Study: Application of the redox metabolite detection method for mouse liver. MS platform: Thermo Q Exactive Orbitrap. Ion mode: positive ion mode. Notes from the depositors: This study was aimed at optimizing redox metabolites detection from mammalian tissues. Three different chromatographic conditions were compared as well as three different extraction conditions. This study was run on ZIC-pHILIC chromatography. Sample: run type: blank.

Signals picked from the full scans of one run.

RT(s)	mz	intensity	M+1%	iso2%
955	124.059	1.5e4	-	-
955	203.143	1.5e4	-	-
955	290.268	1.2e4	-	-
957	165.091	1.8e4	-	-
957	138.066	1.7e4	-	-
957	208.133	1.6e4	-	-
957	175.097	1.2e4	-	-
958	309.227	2.3e4	-	-
958	251.070	2.2e4	-	-
958	247.226	2.0e4	-	-
958	140.107	1.9e4	-	-
958	294.122	1.7e4	-	-
958	200.201	1.7e4	-	-
958	164.920	1.5e4	-	-
958	235.154	1.4e4	-	-
958	376.900	1.3e4	-	-
960	174.112	2.2e4	-	-
960	277.179	2.0e4	-	-
960	254.175	1.8e4	-	-
960	437.345	1.6e4	-	-
961	152.071	1.4e4	-	-
961	358.980	1.4e4	-	-
963	221.138	2.1e4	-	-
963	111.055	1.9e4	-	-
963	293.174	1.7e4	-	-
963	289.273	1.5e4	-	-
963	621.438	1.3e4	-	-
963	153.102	1.3e4	-	-
964	84.044	1.9e4	-	-
964	493.349	1.4e4	-	-
966	177.112	1.7e4	-	-
966	453.902	1.7e4	-	-
966	121.101	1.5e4	-	-
967	292.908	1.7e4	-	-
967	412.850	1.5e4	-	-
967	202.144	1.4e4	-	-
969	125.038	2.4e4	-	-
969	156.102	2.0e4	-	-
969	340.915	1.8e4	-	-
969	285.200	1.6e4	-	-
969	196.105	1.6e4	-	-
969	179.128	1.6e4	-	-
969	193.133	1.4e4	-	-
970	336.310	2.0e4	-	-
970	127.087	1.7e4	-	-
970	166.086	1.5e4	-	-
970	201.160	1.4e4	-	-
972	340.882	2.0e4	-	-
972	164.107	1.7e4	-	-
972	260.149	1.7e4	-	-
972	126.128	1.3e4	-	-
973	222.112	2.4e4	-	-
973	124.059	1.8e4	-	-
973	100.039	1.7e4	-	-
973	96.044	1.6e4	-	-
973	262.165	1.4e4	-	-
973	275.978	1.2e4	-	-
975	125.038	2.4e4	-	-
975	465.376	2.4e4	-	-
975	159.138	2.2e4	-	-
975	251.070	2.2e4	-	-
975	545.460	1.7e4	-	-
975	197.117	1.4e4	-	-
975	180.087	1.3e4	-	-
976	250.891	1.8e4	-	-
976	175.112	1.4e4	-	-
976	184.920	1.3e4	-	-
978	277.957	1.7e4	-	-
978	312.900	1.6e4	-	-
978	262.143	1.6e4	-	-
978	297.925	1.5e4	-	-
978	138.066	1.5e4	-	-
979	163.112	1.8e4	-	-
979	288.195	1.4e4	-	-
979	343.895	1.3e4	-	-
981	116.016	2.0e4	-	-
981	96.081	1.9e4	-	-
981	333.334	1.8e4	-	-
981	362.210	1.3e4	-	-
983	444.331	2.5e4	-	-
983	210.112	2.4e4	-	-
983	234.149	2.4e4	-	-
983	409.183	2.3e4	-	-
983	376.900	2.0e4	-	-
983	499.205	2.0e4	-	-
983	449.366	1.8e4	-	-
983	380.336	1.8e4	-	-
983	294.206	1.7e4	-	-
983	185.165	1.6e4	-	-
983	214.939	1.6e4	-	-
984	183.138	2.2e4	-	-
984	260.997	1.9e4	-	-
984	230.140	1.8e4	-	-
984	121.076	1.7e4	-	-
984	173.081	1.5e4	-	-
984	241.059	1.5e4	-	-
984	297.948	1.4e4	-	-
986	152.071	1.5e4	-	-
986	332.162	1.2e4	-	-
987	760.218	2.0e4	-	-
